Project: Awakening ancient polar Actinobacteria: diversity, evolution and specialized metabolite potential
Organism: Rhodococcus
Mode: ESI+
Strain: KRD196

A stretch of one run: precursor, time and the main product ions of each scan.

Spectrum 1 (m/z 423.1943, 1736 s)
173.0967 25
207.7597 24
257.3081 22
279.1753 384
280.1779 37
284.0670 60
301.1573 999
302.1606 90
319.1676 77
329.7023 25
342.1825 35
373.4473 21
389.7592 25
418.6720 23

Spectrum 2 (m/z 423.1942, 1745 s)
150.0702 26
257.3119 27
260.9307 27
279.1750 247
280.1785 36
284.0665 113
301.1571 999
302.1611 89
316.2827 28
319.1673 89
335.1628 41
342.1838 46
389.7570 55
418.6656 31

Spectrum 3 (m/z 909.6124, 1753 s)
257.3058 65
284.0670 193
323.1427 62
329.7254 64
389.7938 126
418.6537 68
449.5145 59
621.4212 84
645.1417 63
646.2606 123
715.9292 71
767.5170 66
851.5657 104
909.6132 999

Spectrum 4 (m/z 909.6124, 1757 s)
284.0666 197
329.6995 92
373.4474 85
389.7545 141
402.7910 67
448.7586 79
537.7666 71
646.2107 112
646.3552 65
800.8497 66
809.6313 102
825.6711 63
851.5715 137
909.6124 999

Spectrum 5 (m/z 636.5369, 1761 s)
196.1129 29
266.1915 36
278.1915 39
280.1703 57
284.0671 27
348.2697 53
358.2542 48
376.2647 544
377.2684 124
394.2752 999
395.2784 227
525.1811 36
581.2443 151

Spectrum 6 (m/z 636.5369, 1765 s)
196.1130 31
266.1911 54
278.1913 49
280.1706 54
284.0667 21
348.2695 55
358.2540 49
376.2647 517
377.2683 118
394.2751 999
395.2786 250
581.2428 26

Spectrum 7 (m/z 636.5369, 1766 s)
196.1130 31
266.1914 47
278.1914 43
280.1707 52
284.0660 22
348.2704 55
358.2541 46
376.2647 520
377.2684 140
394.2752 999
395.2785 277
396.2814 34
581.2435 27

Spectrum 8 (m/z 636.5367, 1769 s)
196.1129 28
249.9875 29
266.1911 30
278.1910 45
280.1711 46
284.0670 61
348.2717 49
358.2539 33
373.4411 27
376.2649 518
377.2690 127
389.7974 43
394.2751 999
395.2787 255

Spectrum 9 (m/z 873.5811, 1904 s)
533.2557 672
534.2592 271
535.2621 44
561.2516 24
592.2697 191
593.2766 999
594.2801 405
595.2827 70

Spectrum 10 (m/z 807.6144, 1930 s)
284.0667 192
329.6691 81
389.7685 124
448.7132 78
525.3563 999
526.3594 274
527.3716 674
528.3778 151
601.5209 94
623.5016 626
624.5078 235
626.9558 68
646.1494 121
715.9752 69

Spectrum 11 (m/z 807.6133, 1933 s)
257.2292 34
284.0663 92
373.4441 34
389.7710 62
418.6736 37
448.7002 41
525.3560 999
526.3598 290
527.3716 639
528.3759 162
601.5215 131
623.5023 655
624.5054 210
646.1234 72

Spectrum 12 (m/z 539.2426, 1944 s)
198.9056 25
207.7772 29
255.8615 27
257.3226 23
284.0668 86
329.6575 29
387.2047 29
389.7678 53
389.8076 29
418.7058 35
509.1933 56
510.2038 999
511.2095 75
529.6187 26

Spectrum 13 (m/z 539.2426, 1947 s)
207.7698 61
225.8748 59
250.0078 58
258.0195 57
284.0661 221
329.6909 65
337.9300 70
389.7989 178
389.8350 82
448.7473 76
472.6682 80
509.1906 65
510.2040 999
511.2089 153

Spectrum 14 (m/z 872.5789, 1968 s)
533.2559 706
534.2592 211
561.2513 23
592.2699 185
593.2769 999
594.2803 310

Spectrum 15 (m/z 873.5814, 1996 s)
533.2560 670
534.2595 276
535.2625 37
561.2516 21
592.2703 185
593.2770 999
594.2804 388
595.2837 62

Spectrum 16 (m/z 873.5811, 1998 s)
533.2560 685
534.2593 264
535.2625 39
561.2517 20
592.2701 183
593.2768 999
594.2802 390
595.2832 61

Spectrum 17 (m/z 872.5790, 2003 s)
533.2560 677
534.2594 225
561.2512 24
592.2700 186
593.2769 999
594.2804 301

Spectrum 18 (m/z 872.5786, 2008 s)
533.2560 681
534.2593 221
561.2510 21
592.2701 185
593.2770 999
594.2806 307

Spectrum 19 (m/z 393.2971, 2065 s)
149.0231 144
150.0266 86
207.7776 58
218.9901 44
238.2702 41
257.2699 46
281.1720 999
281.7492 40
282.1755 105
284.0660 140
358.3452 44
389.7853 73
389.8159 43
393.2961 65

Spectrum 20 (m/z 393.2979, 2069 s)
108.0101 45
134.9803 40
149.0233 60
157.9795 42
176.8556 44
207.7630 73
249.0979 40
255.7807 39
258.2868 43
281.1717 999
282.1761 61
284.0656 182
389.7793 121

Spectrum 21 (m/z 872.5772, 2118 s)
533.2552 692
534.2585 220
561.2507 23
592.2692 196
593.2760 999
594.2796 311

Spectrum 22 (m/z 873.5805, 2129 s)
533.2555 674
534.2587 293
535.2618 44
561.2507 22
592.2695 184
593.2762 999
594.2797 450
595.2823 69

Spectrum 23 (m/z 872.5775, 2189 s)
533.2557 692
534.2591 209
561.2505 22
592.2699 184
593.2766 999
594.2802 318

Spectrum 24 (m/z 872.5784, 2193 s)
533.2559 665
534.2594 205
561.2507 23
592.2699 183
593.2769 999
594.2804 317

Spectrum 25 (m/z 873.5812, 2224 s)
533.2559 633
534.2593 272
535.2629 39
561.2507 20
592.2700 167
593.2768 999
594.2802 444
595.2833 69

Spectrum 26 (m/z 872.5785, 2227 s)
533.2557 649
534.2592 204
561.2509 22
592.2698 190
593.2767 999
594.2802 307

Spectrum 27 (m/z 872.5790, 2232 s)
533.2559 635
534.2592 200
592.2699 182
593.2769 999
594.2803 310

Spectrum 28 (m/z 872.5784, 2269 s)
533.2557 578
534.2594 182
535.2620 29
592.2694 155
593.2766 999
594.2803 332
595.2839 37

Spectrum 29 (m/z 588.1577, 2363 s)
207.7773 48
254.2994 45
284.0656 143
329.6769 59
388.9888 45
389.7142 94
389.7426 50
389.7640 72
389.7812 53
464.2676 44
467.0827 999
468.0850 65
530.0700 56
537.8138 53

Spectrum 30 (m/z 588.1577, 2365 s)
207.7854 69
233.9004 40
284.0662 159
308.3234 41
335.1986 39
386.8708 40
389.7484 108
404.1387 41
440.8485 49
448.7322 67
467.0830 999
468.0879 168
472.6817 63
488.8462 42

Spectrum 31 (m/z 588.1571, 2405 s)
207.7797 52
284.0654 157
329.7137 43
329.7395 45
389.7371 77
389.7651 63
389.8045 43
412.9060 50
418.6807 55
448.7754 65
467.0829 999
468.0861 59
485.8769 39
502.5306 47

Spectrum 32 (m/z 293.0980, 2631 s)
89.9603 55
117.8410 32
123.0169 34
126.8986 33
132.0656 312
160.0605 999
161.0638 51
181.2231 37
186.9709 32
207.7641 58
247.0931 99
265.2396 33
284.0657 119
285.2796 37
